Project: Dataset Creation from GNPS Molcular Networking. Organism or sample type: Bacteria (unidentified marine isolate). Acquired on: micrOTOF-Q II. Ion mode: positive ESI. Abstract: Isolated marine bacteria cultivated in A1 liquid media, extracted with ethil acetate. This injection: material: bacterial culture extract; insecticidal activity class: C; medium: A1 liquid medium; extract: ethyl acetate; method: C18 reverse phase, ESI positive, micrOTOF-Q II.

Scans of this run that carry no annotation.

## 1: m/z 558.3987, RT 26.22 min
- S (over 25%): 117.0816, 130.0445, 133.0850, 265.1545, 271.2653, 307.2042, 309.1961, 353.2204, 397.2477, 410.3617, 423.3076, 503.3086, 537.3940, 539.4022, 541.3578
- M (5 to 25%): 111.1130, 114.0504, 291.1982, 315.2811, 356.0705, 441.2605, 544.3210

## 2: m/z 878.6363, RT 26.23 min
- S (over 25%): 134.0865, 201.1629, 336.1728, 336.2919, 361.2560, 397.2911, 409.1131, 423.3007, 463.3429, 473.3785, 491.2633, 498.0699, 509.5385, 527.3073, 543.2385, 567.3810, 568.4258, 604.1072, 631.1734, 666.3431, 716.9487, 864.6277

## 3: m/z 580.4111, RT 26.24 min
- S (over 25%): 133.0822, 270.0339, 301.1389, 302.1363, 309.1882, 315.1426, 315.2775, 383.3272, 485.2861, 501.3724, 577.3839, 578.3952
- M (5 to 25%): 111.1116, 283.1817, 289.1491, 309.2889, 311.1926, 353.1964, 380.3212, 441.2622, 442.2700, 502.3792

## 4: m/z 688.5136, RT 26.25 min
- S (over 25%): 503.2993, 688.5168
- M (5 to 25%): 89.0552, 103.0518, 133.0899, 309.1909, 327.2090, 343.1407, 375.2445, 376.2988, 504.3045, 505.3143, 551.3458, 551.5046, 671.4851, 675.4658, 686.3781
- W (up to 5%): 267.2787, 316.1060, 392.2655, 441.3644, 653.4083

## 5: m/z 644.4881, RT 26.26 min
- S (over 25%): 459.2810, 460.2761, 644.4898
- M (5 to 25%): 117.1096, 315.1482, 327.1971, 331.2177, 343.1234, 344.1353, 350.2609, 353.2469, 371.2170, 375.2497, 411.3602, 461.2793, 625.1229, 627.4432, 628.4529, 629.4273, 631.4410, 641.4158
- W (up to 5%): 349.2217

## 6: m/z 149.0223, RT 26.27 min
- S (over 25%): 92.3069, 121.0349, 122.0364

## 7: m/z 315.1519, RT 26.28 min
- S (over 25%): 144.1111, 296.2961, 297.2991, 313.2148
- M (5 to 25%): 93.0055, 105.0681, 106.0515, 109.0980, 123.0655, 133.0466, 135.0499, 143.0908, 146.0527, 165.1324, 170.1380, 181.0585, 260.0941, 279.2249, 283.0973, 289.2512, 298.2643, 302.0882

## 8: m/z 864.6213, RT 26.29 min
- S (over 25%): 270.0370, 305.2345, 343.1394, 463.3702, 716.5368, 848.6066, 849.6069, 851.5626, 864.6200
- M (5 to 25%): 123.0719, 226.2239, 301.2690, 307.2601, 310.1521, 423.3270, 469.4494, 496.3793, 513.1892, 517.4551, 581.2302, 637.4091, 717.8840

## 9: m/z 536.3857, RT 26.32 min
- S (over 25%): 95.0794, 103.0635, 133.0822, 283.1787, 309.1882, 315.1629, 315.2982, 353.2212, 397.2456, 442.2568, 501.3456, 503.2999, 534.4136
- M (5 to 25%): 105.0737, 299.3286, 328.1790, 343.1230, 377.3116, 398.2425, 421.2394, 422.2922, 533.4467

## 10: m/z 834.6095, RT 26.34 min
- S (over 25%): 834.6125
- M (5 to 25%): 95.0935, 101.0525, 295.1357, 298.1842, 319.0783, 339.2939, 353.2144, 358.0917, 383.3250, 392.3202, 402.1894, 416.1222, 424.3098, 442.2895, 491.2663, 546.8961, 557.3667, 617.6362, 730.5231, 817.5562, 818.5822

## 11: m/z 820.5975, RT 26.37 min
- S (over 25%): 804.5727, 820.5955
- M (5 to 25%): 115.0707, 133.0857, 423.3019, 424.3076, 803.5728, 805.5819, 807.5420
- W (up to 5%): 247.9891, 261.2268, 275.2674, 294.7238, 303.0826, 307.2265, 317.6959, 343.1188, 398.2275, 444.2967, 537.0587, 542.4124, 802.5254

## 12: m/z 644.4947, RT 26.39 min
- S (over 25%): 459.2766, 644.4902
- M (5 to 25%): 133.0830, 315.1712, 460.2766, 461.2753, 627.4572, 631.4466
- W (up to 5%): 89.0548, 265.1625, 309.1872, 315.2788, 343.1458, 349.2718, 353.2108, 371.2166, 411.3470, 415.2487, 491.3095, 642.4118

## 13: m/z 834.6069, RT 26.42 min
- S (over 25%): 834.6019
- M (5 to 25%): 101.0516, 117.0843, 119.0821, 123.0814, 130.0639, 133.0805, 287.1132, 289.2094, 305.1004, 344.2002, 352.1773, 369.3439, 377.3079, 415.1766, 423.2976, 467.1099, 483.2733, 492.1589, 524.3364, 817.5829, 818.5978

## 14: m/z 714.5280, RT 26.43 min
- S (over 25%): 714.5243
- M (5 to 25%): 115.0731, 117.0868, 157.1198, 316.1324, 325.2161, 332.2513, 344.1654, 351.1980, 355.3037, 373.3272, 375.2603, 380.2400, 383.2797, 402.2232, 423.3069, 465.2620, 517.1490, 523.4603, 697.5072, 712.4412
- W (up to 5%): 250.1629

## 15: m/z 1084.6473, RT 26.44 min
- S (over 25%): 105.0696, 1084.6619
- M (5 to 25%): 103.0495, 329.1963, 330.1906, 373.2096, 1067.6523, 1070.6195
- W (up to 5%): 106.0751, 121.0949, 327.1852, 334.1139, 343.1193, 408.2266, 585.3345, 628.3378, 628.5804, 697.3486, 832.4545, 963.5564, 1068.6212, 1071.6377

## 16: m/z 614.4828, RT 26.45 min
- S (over 25%): 597.4503, 598.4552, 614.4857
- M (5 to 25%): 105.0725, 106.0664, 117.0863, 133.0823, 284.2081, 301.1436, 309.1920, 315.1533, 315.2805, 316.1258, 320.2269, 329.2047, 384.1421, 415.2581, 416.2713, 553.4421, 598.6833, 599.4546, 612.5323

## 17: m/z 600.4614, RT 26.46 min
- S (over 25%): 415.2517, 600.4638
- M (5 to 25%): 301.1513, 399.2928, 416.2521, 417.2512, 583.4304, 587.4119
- W (up to 5%): 109.1035, 130.0389, 133.0899, 314.1871, 315.1626, 315.2264, 341.2991, 371.2123, 447.2641, 584.4642, 598.4455

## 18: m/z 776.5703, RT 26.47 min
- S (over 25%): 776.5695
- M (5 to 25%): 759.5472, 760.5450, 763.5256
- W (up to 5%): 121.0610, 131.0760, 133.0833, 261.2183, 301.2672, 302.2742, 309.1886, 310.1949, 353.2150, 375.2483, 397.2377, 441.2782, 481.2674, 503.2910, 591.3636, 592.3600, 761.5626, 762.5341

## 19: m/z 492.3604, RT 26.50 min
- S (over 25%): 105.0642, 117.0855, 130.0412, 133.0904, 283.1673, 309.1891, 327.2099, 358.2218, 384.2328, 441.2721, 455.2932, 490.3133
- M (5 to 25%): 303.1867, 315.1494, 329.2180, 355.2310, 369.2310, 394.2386, 439.2516, 459.2950, 460.2701, 476.4278

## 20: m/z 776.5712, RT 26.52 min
- S (over 25%): 776.5710
- M (5 to 25%): 759.5454, 760.5439
- W (up to 5%): 115.0688, 133.0855, 301.2628, 344.1234, 345.2931, 353.2189, 376.2523, 390.3268, 397.2370, 441.2648, 442.2668, 453.3076, 465.2835, 485.2884, 591.3454, 592.3443, 628.4775, 761.5444, 763.4988

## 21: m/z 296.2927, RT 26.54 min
- S (over 25%): 254.2876, 296.2917
- M (5 to 25%): 95.0789, 97.0969, 103.0616, 111.1277, 116.0651, 135.9731, 168.0724, 248.1508, 261.2236, 276.1458, 279.2033, 283.1482
- W (up to 5%): 115.9161, 115.9658, 150.1663, 255.0523, 261.0097, 262.2231, 294.1736, 294.7748

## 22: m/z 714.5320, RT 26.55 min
- S (over 25%): 714.5270
- M (5 to 25%): 115.0711, 296.2896, 314.3031, 331.2399, 336.2805, 355.3118, 373.3319, 697.5004
- W (up to 5%): 97.0631, 273.2022, 281.1750, 309.2405, 401.2562, 402.3118, 420.2528, 447.3460, 465.3302, 696.4287, 698.5129, 699.5014, 712.4184

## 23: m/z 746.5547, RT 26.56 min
- S (over 25%): 729.5349, 746.5579
- M (5 to 25%): 730.5460
- W (up to 5%): 109.0984, 296.2886, 309.1910, 315.2850, 316.2924, 327.1965, 336.2782, 391.2705, 423.3073, 431.2415, 433.1938, 433.2831, 437.2904, 447.2914, 491.4000, 547.3256, 731.5313, 743.4711, 744.5542

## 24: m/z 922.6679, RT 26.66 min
- S (over 25%): 101.0784, 105.0708, 319.2921, 343.2524, 358.1547, 364.2712, 481.4666, 491.4088, 515.2468, 530.2975, 569.2086, 598.2580, 605.3281, 616.3312, 624.4388, 627.3079, 648.4174, 708.1877, 714.4500, 752.5042, 784.3016, 891.5667

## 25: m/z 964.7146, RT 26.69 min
- S (over 25%): 117.0932, 328.2005, 343.1284, 536.4888, 564.2953, 948.6373, 964.7169
- M (5 to 25%): 118.0920, 134.0888, 310.1982, 317.1217, 352.1538, 365.0866, 445.3116, 466.3409, 467.2209, 483.2705, 519.2619, 565.2354, 637.2781, 693.4767, 765.7756

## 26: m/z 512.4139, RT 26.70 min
- S (over 25%): 327.2003
- M (5 to 25%): 133.0838, 328.2036, 329.2070, 510.5535
- W (up to 5%): 283.1703, 353.2148, 359.2057, 495.3843

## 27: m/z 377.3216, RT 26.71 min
- S (over 25%): 375.2512
- M (5 to 25%): 92.0509, 95.0789, 97.0603, 101.0670, 107.0803, 130.0444, 258.1551, 259.2379, 279.1516, 287.3593, 292.1849, 303.2232, 306.2034, 312.0925, 323.2638, 344.1401, 345.1637, 352.1876, 358.1598, 363.3190, 374.9908

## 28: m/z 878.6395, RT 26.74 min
- S (over 25%): 133.0844, 257.1485, 274.1717, 296.2061, 321.2565, 357.1356, 375.2395, 378.2066, 401.3561, 439.2304, 442.2171, 457.2171, 458.1738, 473.2852, 478.1792, 620.4164, 676.3107, 682.5024, 701.5055, 796.4680, 862.6111, 863.6127

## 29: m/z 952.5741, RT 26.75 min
- S (over 25%): 105.0706, 106.0650, 329.1803, 936.5323
- M (5 to 25%): 103.0475, 131.0760, 238.8242, 253.1517, 283.2732, 309.1600, 311.1663, 330.1949, 354.2051, 357.1835, 379.0899, 425.2909, 460.3404, 479.2662, 614.2661, 658.2720, 937.4592, 944.8990

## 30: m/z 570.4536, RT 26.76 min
- S (over 25%): 371.2218, 553.4237, 570.4490
- M (5 to 25%): 315.2867, 327.1905, 372.2375, 554.4221, 555.4288
- W (up to 5%): 95.0849, 124.1028, 130.0400, 265.1689, 285.2151, 301.1429, 316.2926, 324.1468, 353.2108, 357.1431, 465.3736, 509.4140, 536.3239, 568.4514

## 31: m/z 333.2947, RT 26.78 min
- S (over 25%): 91.0464, 105.0603, 107.1045, 118.0685, 235.2086, 274.2139, 289.2863, 292.1499, 305.2566, 312.0607, 317.2341, 330.2104, 331.2191, 331.3127
- M (5 to 25%): 76.9251, 109.0946, 111.1039, 117.0578, 119.0693, 203.7921, 261.2953, 318.1402

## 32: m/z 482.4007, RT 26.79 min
- S (over 25%): 283.1725, 465.3743
- M (5 to 25%): 101.0640, 111.1109, 139.0424, 159.1051, 284.1770, 299.2488, 311.2493, 315.2908, 344.9633, 377.3148, 379.2459, 381.8125, 407.1646, 422.3293, 440.3336, 444.2948, 447.4413, 464.3522, 466.3728, 480.3397

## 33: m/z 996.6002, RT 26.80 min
- S (over 25%): 105.0674, 329.1907, 996.6072
- M (5 to 25%): 106.0700, 131.0631, 133.0822, 275.1358, 315.1807, 329.9491, 330.1985, 355.2131, 373.2084, 396.4218, 429.4478, 477.2945, 490.2105, 501.5263, 537.2014, 612.2825, 640.2520, 839.5469, 867.9166

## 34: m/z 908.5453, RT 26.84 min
- S (over 25%): 95.0817, 105.0692, 106.0904, 330.2335, 351.3203, 356.2254, 373.1147, 373.2140, 424.3280, 445.3555, 456.2842, 481.4107, 492.1829, 511.3063, 664.4210, 702.3370, 741.5417, 775.2364, 788.4381, 791.4920, 825.4856, 893.5065

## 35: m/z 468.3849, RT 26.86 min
- S (over 25%): 283.1719
- M (5 to 25%): 133.0834, 265.1577, 284.1789, 299.2586, 451.3603, 452.4311
- W (up to 5%): 290.7261, 293.2513, 315.1814, 327.1996, 415.2604, 459.2764, 466.3380

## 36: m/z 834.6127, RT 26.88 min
- S (over 25%): 834.6046
- M (5 to 25%): 423.3074, 817.5830, 818.5885, 819.5883
- W (up to 5%): 101.0551, 133.0823, 175.0964, 316.2856, 354.2226, 357.1484, 359.3079, 369.2847, 407.2859, 441.2810, 461.3582, 579.4238, 636.3923, 649.3920, 764.5070, 820.5906, 821.5764

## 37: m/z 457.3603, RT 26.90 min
- S (over 25%): 280.2630, 298.2747, 315.1749, 326.2654, 455.3183
- M (5 to 25%): 86.0905, 91.0501, 103.0698, 107.0719, 109.1128, 121.0669, 122.0602, 132.1019, 271.1684, 281.2838, 291.2303, 292.2283, 299.2831, 308.2630, 327.2677, 328.2650, 441.3143

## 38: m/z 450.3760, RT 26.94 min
- S (over 25%): 145.1200, 433.3356
- M (5 to 25%): 105.0670, 122.0896, 146.1282, 281.1530, 289.2371, 322.1744, 333.2340, 338.2789, 372.2490, 377.1344, 434.3307, 448.2739
- W (up to 5%): 104.9740, 294.2304, 308.2146, 321.1504, 363.2905, 373.4299, 397.1591, 435.3522

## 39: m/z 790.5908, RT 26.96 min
- S (over 25%): 790.5851
- M (5 to 25%): 389.2633, 407.2841, 425.2141, 773.5531, 774.5606
- W (up to 5%): 111.1143, 133.0808, 309.1912, 315.2809, 353.2207, 390.2649, 391.2427, 397.2551, 408.2990, 426.2315, 435.3499, 547.3316, 591.3556, 773.7560, 775.5764, 783.9863

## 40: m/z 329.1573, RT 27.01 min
- S (over 25%): 84.0290, 107.0717, 110.1054, 111.0038, 111.1396, 120.0848, 123.0119, 149.0610, 267.0735, 282.2671, 289.1424, 293.2364, 327.2282
- M (5 to 25%): 129.0068, 251.1791, 300.1126, 313.1969

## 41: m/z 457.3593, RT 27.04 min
- S (over 25%): 280.2623, 298.2715, 326.2661
- M (5 to 25%): 132.1024, 292.2365, 299.2767, 308.2626, 315.1731, 327.2685, 441.3188, 455.3192
- W (up to 5%): 291.2190, 439.3451

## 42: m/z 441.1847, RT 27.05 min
- S (over 25%): 422.3567, 423.3475, 441.1811
- M (5 to 25%): 98.1008, 121.0619, 126.0743, 142.0788, 262.1340, 295.2406, 297.2111, 307.0398, 317.2113, 319.1369, 324.0797, 340.1854, 359.1547, 371.2135, 389.2329, 407.3222, 421.3438, 425.3393, 439.5099

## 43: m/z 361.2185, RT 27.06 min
- S (over 25%): 97.0630, 103.0610, 105.0254, 107.0853, 111.0101, 112.0029, 120.0702, 130.0144, 152.0561, 205.1122, 281.1809, 293.2492, 300.2522, 303.2134, 305.3112, 314.6954, 318.1181, 329.1227, 329.3230, 358.0082, 359.2387, 359.6953

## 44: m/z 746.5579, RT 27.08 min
- S (over 25%): 746.5578
- M (5 to 25%): 729.5296, 730.5405
- W (up to 5%): 133.0916, 309.1879, 315.2890, 327.1939, 345.1993, 353.2202, 355.2421, 359.3164, 389.2567, 397.2345, 425.2102, 426.2107, 547.3339, 548.3160, 549.3285, 561.3490, 685.4870, 731.5419, 744.5198

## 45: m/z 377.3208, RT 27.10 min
- S (over 25%): 109.0931, 115.0306, 119.0797, 133.0930, 147.1124, 263.0741, 286.1857, 289.1784, 292.1264, 294.1100, 320.2894, 323.3243, 340.1965, 341.2399, 343.2939, 343.9787, 359.2668, 363.3289, 375.0960, 375.2638, 375.3875
- M (5 to 25%): 346.0558

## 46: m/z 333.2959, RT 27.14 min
- S (over 25%): 95.0810, 299.2595, 300.2466
- M (5 to 25%): 91.0487, 105.0624, 106.0999, 117.0643, 128.0225, 265.1858, 270.2863, 278.1410, 281.2036, 283.2132, 294.2376, 297.2667, 299.7635, 300.3419, 302.1974, 304.2349, 305.2066, 311.3578, 331.1848

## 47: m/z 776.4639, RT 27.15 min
- S (over 25%): 105.0669, 655.3760, 759.4440, 760.4570, 776.4631
- M (5 to 25%): 106.0759, 121.0656, 133.0853, 265.1765, 267.1272, 328.1580, 349.2593, 377.2216, 379.2913, 418.2544, 423.2948, 477.2694, 551.3074, 552.3350, 656.4033, 657.3898, 761.4384

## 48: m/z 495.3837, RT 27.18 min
- S (over 25%): 130.0381, 493.2726
- M (5 to 25%): 96.0815, 131.0505, 270.2602, 271.2780, 301.1378, 357.1431, 358.2225, 393.2024, 397.2342, 402.1986, 435.3470, 445.2954, 447.2867, 460.3562, 461.3169, 462.3298, 476.3270, 478.3336, 479.3198, 481.2811

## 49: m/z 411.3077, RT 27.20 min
- S (over 25%): 91.0508, 95.0805, 98.9775, 103.0463, 107.0816, 119.0824, 121.0627, 271.1449, 299.2661, 326.1986, 354.2313, 369.1862, 375.2754, 377.2503, 391.2650, 392.2538, 393.3586, 395.2821, 396.3561, 409.1940, 409.3370, 411.3059

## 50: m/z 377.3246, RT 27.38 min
- S (over 25%): 363.3100
- M (5 to 25%): 133.0817
- W (up to 5%): 97.0579, 195.1184, 251.0234, 319.2780, 359.1921, 375.2812

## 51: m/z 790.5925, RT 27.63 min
- S (over 25%): 790.5856
- M (5 to 25%): 773.5547, 774.5750
- W (up to 5%): 121.0946, 261.1683, 265.1682, 315.2706, 329.7798, 341.2716, 342.2908, 353.2185, 354.2183, 355.2269, 371.2251, 392.3044, 423.3044, 547.3495, 591.3558, 592.3643, 775.5654, 777.5508, 783.9650

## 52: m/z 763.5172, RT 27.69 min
- S (over 25%): 763.5146
- M (5 to 25%): 267.1683, 380.2502, 381.2536, 406.2515, 424.2665, 537.3457, 650.4265, 651.4355
- W (up to 5%): 102.0456, 268.1680, 325.1439, 358.2726, 359.2707, 378.2603, 438.2404, 491.3399, 538.3381, 604.4326, 612.4463, 652.4471, 761.5784

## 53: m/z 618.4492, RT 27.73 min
- S (over 25%): 291.2277, 399.2365, 601.4318, 618.4419
- M (5 to 25%): 121.0610, 130.0396, 131.0735, 292.2430, 293.1801, 301.1350, 311.2533, 317.2477, 335.2532, 355.2064, 485.3521, 525.3713, 526.3782, 543.3804, 583.4064, 598.4606, 602.4352, 615.4899

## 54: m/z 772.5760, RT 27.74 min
- S (over 25%): 772.5719
- M (5 to 25%): 115.0729, 423.2955, 677.4728, 755.5470, 756.5569
- W (up to 5%): 157.1163, 273.2052, 291.2159, 310.2914, 331.2397, 333.2487, 337.2231, 349.2519, 350.2870, 355.2610, 368.2780, 373.1098, 389.2851, 407.2906, 445.2881, 465.3428

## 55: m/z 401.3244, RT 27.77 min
- S (over 25%): 277.2112, 295.2207, 399.3071
- M (5 to 25%): 113.0954, 278.2128, 296.2275, 365.3027, 366.3044
- W (up to 5%): 95.0816, 105.0698

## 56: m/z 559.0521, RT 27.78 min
- S (over 25%): 117.0855, 133.0830, 265.1648, 285.2773, 309.1932, 329.3014, 353.2140, 423.2999, 543.3795
- M (5 to 25%): 91.0497, 130.0393, 283.1791, 286.2784, 296.1906, 310.1810, 330.3066, 349.2595, 413.3047, 415.2634, 485.2812, 503.2863, 557.4600

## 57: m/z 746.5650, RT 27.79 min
- S (over 25%): 746.5593
- M (5 to 25%): 547.3337, 729.5274, 730.5375
- W (up to 5%): 133.0840, 283.1747, 295.2104, 307.2670, 309.1947, 315.2906, 350.3061, 353.2226, 397.2426, 399.3040, 423.3156, 440.2672, 531.3484, 548.3274, 641.4807, 657.4597, 731.5426, 733.5165

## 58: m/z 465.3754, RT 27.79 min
- S (over 25%): 102.1230, 107.0875, 122.0596, 255.2291, 265.1963, 283.0311, 283.1754, 299.0564, 300.0555, 349.2818, 350.3344, 357.0806, 380.2711, 396.1347, 397.1221, 403.3347, 423.1222, 429.3109, 447.3746, 448.3276, 449.3024, 450.3116

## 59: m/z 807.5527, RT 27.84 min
- S (over 25%): 117.0866, 133.0828, 285.2756, 295.6866, 328.2679, 329.3067, 799.5405, 800.0271, 807.5508
- M (5 to 25%): 286.2846, 305.7518, 310.3241, 327.7491, 350.3028, 353.2205, 371.7840, 393.7815, 480.3243, 481.2688, 716.5197, 799.0602, 800.5588

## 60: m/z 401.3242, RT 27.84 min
- S (over 25%): 399.3057
- M (5 to 25%): 277.2130, 295.2245, 365.2966
- W (up to 5%): 296.2273

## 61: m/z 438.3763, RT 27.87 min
- S (over 25%): 133.0841, 421.3499
- M (5 to 25%): 239.1506, 315.2857, 422.3534
- W (up to 5%): 89.0559, 151.0940, 377.3193, 423.3507

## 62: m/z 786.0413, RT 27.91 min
- S (over 25%): 355.2780, 372.2944, 778.0231, 786.0364
- M (5 to 25%): 97.0953, 133.0827, 254.1430, 285.2730, 309.1810, 311.2303, 317.7009, 326.2216, 327.1912, 329.2955, 340.2153, 349.3860, 353.1999, 371.8030, 393.8002, 485.2881, 529.3483, 777.5614

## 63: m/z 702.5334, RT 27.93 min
- S (over 25%): 503.3007, 685.5012, 702.5317
- M (5 to 25%): 504.3094, 686.5057
- W (up to 5%): 133.0829, 237.9805, 315.2776, 327.2017, 353.1978, 355.2783, 371.2262, 373.1228, 397.2407, 415.2707, 459.2832, 505.3085, 509.3942, 613.4356, 687.5416, 689.4788, 700.4582
